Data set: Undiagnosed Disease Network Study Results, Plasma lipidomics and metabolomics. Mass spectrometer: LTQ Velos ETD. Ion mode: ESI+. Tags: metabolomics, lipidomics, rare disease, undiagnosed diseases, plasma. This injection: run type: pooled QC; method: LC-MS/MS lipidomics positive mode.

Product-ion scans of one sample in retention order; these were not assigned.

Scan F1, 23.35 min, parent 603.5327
strong (>30%): 265.1935 339.2685 603.5396
medium (5-30%): 135.0520 149.0847 247.1923 321.2526 529.4708 547.5760
weak (<5%): 151.1023 163.1395 165.1711 177.1214 511.5185 585.5616

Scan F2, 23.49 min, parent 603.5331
strong (>30%): 236.1710 265.1946 339.2416 584.5633 585.5232 603.5253
medium (5-30%): 135.0216 137.1651 149.0773 163.0853 237.1621 245.2661 247.1848 263.2572 264.2491 267.2528 319.2262 321.2174 341.2605 511.5307 529.4706 547.4739 572.5884
weak (<5%): 151.1597 177.1521 191.1413 347.2932 573.6282

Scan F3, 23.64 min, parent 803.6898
strong (>30%): 184.0861
medium (5-30%): 185.0858 186.0681 784.7258 785.7585
weak (<5%): 678.7039 679.7784

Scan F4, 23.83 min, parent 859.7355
strong (>30%): 474.4711 475.3524 841.7032
medium (5-30%): 184.1121 385.2578 386.2566 603.5554 621.4677 718.7446 800.6149 801.6410 816.6887 823.7585 829.6522
weak (<5%): 521.3603 677.5966 728.7918 781.7274 794.7983 850.6108

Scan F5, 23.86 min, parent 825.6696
strong (>30%): 642.6071 766.5988
medium (5-30%): 146.9818 640.5998 641.6038 765.5961 825.6732

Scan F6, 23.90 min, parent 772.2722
strong (>30%): 149.0448 221.0844 225.0428 239.0948 281.0509 299.0613
medium (5-30%): 147.0656 167.0554 184.0731 207.0322 295.1031 355.0703 369.1214
weak (<5%): 209.0116 285.0096

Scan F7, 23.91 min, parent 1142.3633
strong (>30%): 823.8128
medium (5-30%): 510.2835 566.4794 621.4808 764.6566 787.8091 809.3000 822.8865 858.4965 888.6440 966.9669 969.5381 1000.0479 1058.7625 1083.0911 1083.8647 1084.6720 1085.7964 1107.9709 1111.0615 1124.8892 1125.8201
weak (<5%): 547.3362 568.5590 572.6307 726.5331 1093.0063

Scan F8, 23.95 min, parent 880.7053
strong (>30%): 184.0641
medium (5-30%): 185.0455
weak (<5%): 186.0614 593.4908 820.7716 821.6608

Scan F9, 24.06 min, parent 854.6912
strong (>30%): 184.0280
medium (5-30%): 185.0012 794.6625 795.6996
weak (<5%): 186.0231

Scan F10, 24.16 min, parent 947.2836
strong (>30%): 864.8486
medium (5-30%): 807.7269 836.5959 837.8223 844.8683 849.8684 850.8121 851.9604 861.7595 864.0491 865.8329 878.8578 886.7698 887.7048 888.8078 928.9224 929.9577
weak (<5%): 646.6957 708.4542 826.6762 835.7925 862.8278 879.8471 889.7172 910.8027 912.7098 930.6768 936.6985

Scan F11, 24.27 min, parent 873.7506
strong (>30%): 268.0976 815.6270
medium (5-30%): 184.0701 429.4122 547.8140 562.3764 595.1840 609.6821 635.4250 690.1773 789.1133 789.7375 813.8395 814.5676 844.8973 855.8817 856.7891
weak (<5%): 186.0349 526.2110 533.9492 573.6824 596.5322 599.3195 619.8752 691.6376 827.9844 838.5715 839.7132

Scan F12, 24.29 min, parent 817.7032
strong (>30%): 184.0534
medium (5-30%): 185.0385 186.0577 799.7323

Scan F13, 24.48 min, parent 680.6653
strong (>30%): 604.4911 622.5994 662.7047
medium (5-30%): 294.1214 381.2991 407.3414 422.4099 551.6060 593.7497 624.4709 644.6508 645.6266
weak (<5%): 311.2979 330.2968 368.2499 383.3900 650.8831

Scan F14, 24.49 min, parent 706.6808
strong (>30%): 580.3353 630.7231 648.5139
medium (5-30%): 184.1792 337.2286 338.2256 339.2943 383.3762 411.3950 432.4161 439.3858 453.2849 454.1526 579.3537 581.3263 646.5822 688.5804 689.6052
weak (<5%): 433.2125 435.4205 478.0049 519.3877 521.4504 576.4578 618.3560 652.7459 697.3805

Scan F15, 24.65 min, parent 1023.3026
strong (>30%): 837.7758 839.7409 938.6367 963.5509 979.1760 1002.7302 1005.0240 1005.9193
medium (5-30%): 549.1512 678.5483 694.5457 713.4971 743.7598 766.0336 809.9312 814.8781 818.6238 841.7999 846.0610 867.9423 880.4055 881.9148 916.1949 919.4230 927.9487 935.3231 964.2242 964.9407

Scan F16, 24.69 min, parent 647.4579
strong (>30%): 441.3239 647.4526
medium (5-30%): 347.1617 385.2383 591.4476
weak (<5%): 628.7557 629.6893

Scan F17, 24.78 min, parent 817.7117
strong (>30%): 184.0047
medium (5-30%): 184.9994 799.7432
weak (<5%): 186.0125

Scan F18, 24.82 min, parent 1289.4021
strong (>30%): 837.9161 838.9565 850.9135 908.7574 970.9856 1041.3829 1061.5010 1080.1844 1086.8763 1154.4863 1176.9131 1204.6837 1244.0297 1257.2607 1271.0620 1272.6317
medium (5-30%): 535.0753 569.3936 576.5966 713.5229 756.2877 780.6003 879.8229 1172.8514 1205.7521 1236.1345 1238.9259 1272.0171

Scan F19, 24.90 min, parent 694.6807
strong (>30%): 618.7100 636.6707 676.6558
medium (5-30%): 309.3286 620.3599 658.7817 659.6928 677.7772
weak (<5%): 175.1877 397.4229 408.3509 570.6666 607.5956 613.2111 617.8436 641.2773

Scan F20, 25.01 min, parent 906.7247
strong (>30%): 846.7243 847.6943 855.8155
medium (5-30%): 184.0163 575.5199 595.6093 597.5184 599.6444 615.6479 723.6885 821.6621 824.7844 838.6380 845.7512 853.7787 871.8111 888.6064 889.8201
weak (<5%): 577.3746 589.6274 591.5861 601.5536 611.4172 625.5701 729.6876 743.6901 848.7581

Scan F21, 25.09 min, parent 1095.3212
strong (>30%): 750.4747 786.7126 787.8397 793.8060 814.7501 878.9147 1011.6092 1031.5708 1035.9320 1037.1259 1037.9338 1066.1476 1076.1248 1078.0869 1078.8165
medium (5-30%): 464.2256 539.4823 666.6393 691.5211 703.5565 751.7143 775.7104 790.6180 812.8423 853.1004 858.9545 954.6334 1053.6343

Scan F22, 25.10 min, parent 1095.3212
strong (>30%): 785.5958 813.6470 814.7701 1036.8202 1078.2170
medium (5-30%): 428.3892 430.3317 463.2619 465.5510 703.5785 750.6650 756.6620 786.6550 787.7063 790.5668 810.2814 902.4957 911.9197 912.9241 1010.5481 1013.8388 1033.4028 1035.3578 1035.9741 1037.9629 1064.7648 1074.8643 1076.3665

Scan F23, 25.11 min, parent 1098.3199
strong (>30%): 1013.7055 1016.6658 1037.8881 1038.9135 1040.0170 1080.0089 1081.0188 1089.0565
medium (5-30%): 500.3803 708.7747 735.0842 740.7678 788.7256 811.7912 814.7128 816.6488 852.8777 883.3936 904.7963 928.7519 934.6910 943.6993 980.2346 983.1058 1012.6954 1040.8059 1062.8821 1096.3400

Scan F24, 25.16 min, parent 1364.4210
strong (>30%): 753.3646 837.0393 865.8159 986.8257 1085.9241 1116.8440 1276.9380 1279.9319 1314.7911 1332.2787 1346.3665 1347.3555
medium (5-30%): 500.1099 551.1123 896.9175 897.8572 907.9619 914.7604 1054.0223 1088.9327 1191.5155 1200.6625 1203.8522 1222.3485 1248.7780 1259.8822 1278.9194 1317.3987

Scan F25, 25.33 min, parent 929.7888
strong (>30%): 929.7769
medium (5-30%): 869.7266 870.7151 871.8777 893.7791 910.7318 911.7334 912.8171
weak (<5%): 603.3892 645.7254 646.6240 647.5355 648.6686 649.5752 651.3311 672.8075 673.6937 760.0696 789.7958 797.0443 841.5256 844.6835 853.9317 868.8378 881.7667 894.9802 898.0537 899.8757

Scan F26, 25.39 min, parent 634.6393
strong (>30%): 264.2686 265.2720 634.6482
medium (5-30%): 252.2688 253.2718 266.2740 282.2788 283.2825 284.2849 368.3883 616.6365
weak (<5%): 254.2754 369.3924

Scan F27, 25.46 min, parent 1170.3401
strong (>30%): 837.9446 917.2759 1094.2769 1111.1022 1111.9386 1153.0426 1154.0372
medium (5-30%): 729.6571 749.9222 753.6410 763.7546 789.3453 835.7991 836.7168 880.0176 883.8281 894.0706 915.2150 938.0479 953.9904 985.0201 997.7045 1021.4999 1055.9581 1090.0543 1101.1021 1133.9427 1135.2816

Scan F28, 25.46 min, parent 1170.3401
strong (>30%): 1085.5468 1112.1113 1152.4957
medium (5-30%): 570.3763 721.5990 727.5869 753.8141 809.9662 835.7141 845.9474 853.7833 857.4298 876.0256 913.6787 932.8879 952.0943 967.1818 968.0082 1016.1244 1025.7603 1034.8696 1064.1139 1071.6400 1079.0065 1083.7655 1110.3605 1111.1381 1134.1810

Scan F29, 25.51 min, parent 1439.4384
strong (>30%): 619.7494 843.8854 866.6812 1090.9438 1189.1074 1235.2836 1268.8455 1306.2461 1324.0468 1354.2919 1381.1335 1396.0280 1397.1548 1421.4388 1437.4496
medium (5-30%): 390.8729 634.6887 825.7462 1156.9545 1284.7057 1296.5481 1297.6504 1307.2506 1322.9347 1352.7004 1393.7698 1407.4196 1422.1198

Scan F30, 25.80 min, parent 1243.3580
strong (>30%): 1112.8971 1226.0836 1226.9612
medium (5-30%): 755.4368 789.4492 815.9518 908.9563 934.4247 945.0151 1094.0171 1094.7889 1099.7401 1122.8149 1126.0398 1133.9501 1141.6509 1145.9077 1154.7754 1182.0779 1183.7700 1186.2316 1186.8766 1198.0659 1207.5830 1208.7942
weak (<5%): 922.7161

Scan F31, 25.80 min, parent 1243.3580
strong (>30%): 1183.2812 1225.0414 1226.0276
medium (5-30%): 329.9182 411.1916 615.7745 812.6149 860.7050 880.9016 881.7264 894.7926 895.7480 908.7158 922.0416 944.9311 978.1351 987.8766 991.7648 1031.9640 1079.6921 1082.9923 1110.8604 1156.1649 1158.7688 1185.0770 1195.8289 1199.5720 1207.1565

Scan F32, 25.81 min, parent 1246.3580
strong (>30%): 896.8531 963.9047 1012.1722 1043.8577 1140.0231 1161.0991 1161.8912 1199.6127 1210.4384 1211.1385 1228.3766
medium (5-30%): 574.4400 585.4751 618.3877 871.9329 881.8180 925.9436 1113.7527 1150.9158 1158.3800 1164.2542 1190.0991 1229.0658

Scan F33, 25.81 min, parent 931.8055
strong (>30%): 895.7203 912.6656 913.6667
medium (5-30%): 99.0328 101.1002 130.9029 137.0394 170.9004 179.2116 237.7907 339.8989 350.0585 505.4718 593.3480 611.4721 651.5140 655.9062 676.0423 767.3502 786.2277 846.6771 900.4645

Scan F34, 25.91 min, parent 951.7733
strong (>30%): 184.0732 951.7803
medium (5-30%): 128.9541 160.9509 183.8704 185.0764 196.9666 343.2260 364.0403 893.7241 919.7177
weak (<5%): 158.2025 410.0829 494.6957

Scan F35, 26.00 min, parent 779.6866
strong (>30%): 744.5840 762.5870
medium (5-30%): 523.4829 573.5309 654.7002 655.6083 719.5464 721.5945 732.6171 743.5381 761.6009
weak (<5%): 552.5778 574.4615 577.5224 578.5566

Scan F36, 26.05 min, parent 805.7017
strong (>30%): 549.3721 599.5502 805.6953
medium (5-30%): 523.3392 577.5854 600.5210 745.6388 787.6617 788.6923
weak (<5%): 524.5490 527.4420 550.4106 578.6219 746.6656 786.8915

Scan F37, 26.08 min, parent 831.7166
strong (>30%): 184.0732 527.4095 549.3907 625.5153
medium (5-30%): 99.8525 125.0184 131.1747 179.1673 185.0760 191.2472 229.1205 254.1385 359.1278 363.2475 441.2176 461.7543 603.5412 684.3489 726.1860 777.7020

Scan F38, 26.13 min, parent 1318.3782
strong (>30%): 901.8815 1016.9982 1031.8932 1162.7993 1176.7369 1201.6326 1233.8768 1234.8297 1259.6404 1269.0681 1284.1370 1294.4744 1300.8334
medium (5-30%): 751.7661 967.9534 1258.6578 1272.8900 1283.4977

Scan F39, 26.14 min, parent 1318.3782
strong (>30%): 888.0922 1193.1165 1258.1141 1259.1630 1259.8053 1288.1464 1300.7325 1301.5455
medium (5-30%): 1175.8495 1198.4146 1230.4415 1255.4398 1256.2729 1268.1060

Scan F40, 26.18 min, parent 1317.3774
strong (>30%): 968.7620 1035.0398 1221.8988 1230.8182 1232.1013 1233.2195 1241.3008 1257.3409 1258.0704 1264.6503 1279.1119 1282.0330 1286.2029 1288.1610 1299.1086 1299.9113
medium (5-30%): 612.8469 795.7635 903.6212 967.7841 996.7352 1105.4355 1144.1011 1244.3707 1249.9379 1269.4913 1275.0337 1309.2875

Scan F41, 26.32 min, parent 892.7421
strong (>30%): 317.2400 547.5319 571.5272 573.5425 597.5427 875.7737
medium (5-30%): 311.2754 318.2401 545.5671 593.5329 595.5186 598.5823 599.5980 611.5356 612.5479 619.5748 621.5458 635.5439 636.5611 647.5840 857.7699
weak (<5%): 285.2281 337.3154 575.6125 577.7032 609.5844 623.5920 637.5498

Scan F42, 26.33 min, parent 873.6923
strong (>30%): 593.4451 873.6841
medium (5-30%): 595.4437 619.4387 621.4609
weak (<5%): 571.4387 573.4617 594.4426 596.4501 597.4666 620.4474 622.4575

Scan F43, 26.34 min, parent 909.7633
strong (>30%): 909.7703
medium (5-30%): 824.6423 849.6363 879.7075 891.7660 892.7589
weak (<5%): 581.4540 600.6646 605.4969 606.6093 614.5735 625.4640 627.6080 628.5005 629.4897 631.5596 636.6789 651.6505 653.4926 654.6445 669.6523 671.6361 850.7863 851.7299 866.6941 880.8867 890.9994 893.7688

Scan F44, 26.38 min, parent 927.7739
strong (>30%): 184.0726 599.4899 642.5178 643.5226 645.4756 645.5432 646.4861 648.4914 910.6648
medium (5-30%): 151.1095 159.0804 174.0644 178.8377 196.8755 430.1687 521.9891 600.5077 621.4780 675.7407 769.5823 845.0037 882.9864

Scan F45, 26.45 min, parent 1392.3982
strong (>30%): 1074.8784 1113.8811 1366.0797 1369.8892 1375.6232 1376.4025
medium (5-30%): 542.3633 783.6487 848.9728 862.2521 1131.4609 1177.2567 1238.9641 1257.2256 1278.5382 1299.1626 1309.2054 1311.6866 1332.1379

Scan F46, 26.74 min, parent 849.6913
strong (>30%): 569.4417 849.6997
medium (5-30%): 547.4650 595.4825 621.4688
weak (<5%): 567.4566 570.4393 571.4942 593.4962 599.5092 622.4961 623.4808

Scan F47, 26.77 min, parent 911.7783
strong (>30%): 583.4958 851.7735 893.9578 894.8683
medium (5-30%): 201.1099 318.3812 547.5975 575.5300 599.4313 601.6355 607.4820 608.3310 612.3286 626.7818 628.6232 630.6685 631.5164 641.6451 645.6108 654.6356 655.6093 669.4255 670.5521 671.6271 797.4177 853.6981 880.6169 881.6456

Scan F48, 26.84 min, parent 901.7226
strong (>30%): 621.5292
medium (5-30%): 599.5985 619.5641 622.5256 623.5544

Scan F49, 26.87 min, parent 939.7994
strong (>30%): 939.8098
medium (5-30%): 609.5841 623.6005 647.6264 659.5063 660.5961 671.6059 879.7466
weak (<5%): 587.5277 599.5507 611.7650 624.6511 625.7238 626.6019 635.4234 636.6608 657.4566 658.5408 661.6376 662.5949 672.5715 682.7735 881.0325 881.8788 908.8342 921.3671 922.0324 923.0199

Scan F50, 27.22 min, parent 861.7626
strong (>30%): 549.4796 844.7330 861.7629
medium (5-30%): 339.3564 507.4961 531.5375 536.4578 539.5796 543.5366 550.4034 551.4596 561.4896 564.5660 565.5632 577.5402 578.5875 580.6600 587.4896 590.3028 600.3790 601.4578 603.6091 604.4756 605.5325 606.5858 607.5652 616.7037 625.5059

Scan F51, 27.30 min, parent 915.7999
strong (>30%): 611.5516 633.5823 635.6448 647.5227 897.8657
medium (5-30%): 337.3151 575.5192 577.5111 585.9912 586.6089 587.5834 603.5589 612.5446 619.7077 627.6045 634.4531 636.6070 645.4838 646.5799 648.4956 659.5492 660.7805 673.5349 674.3400 768.4788 784.6410 816.3428 898.8704
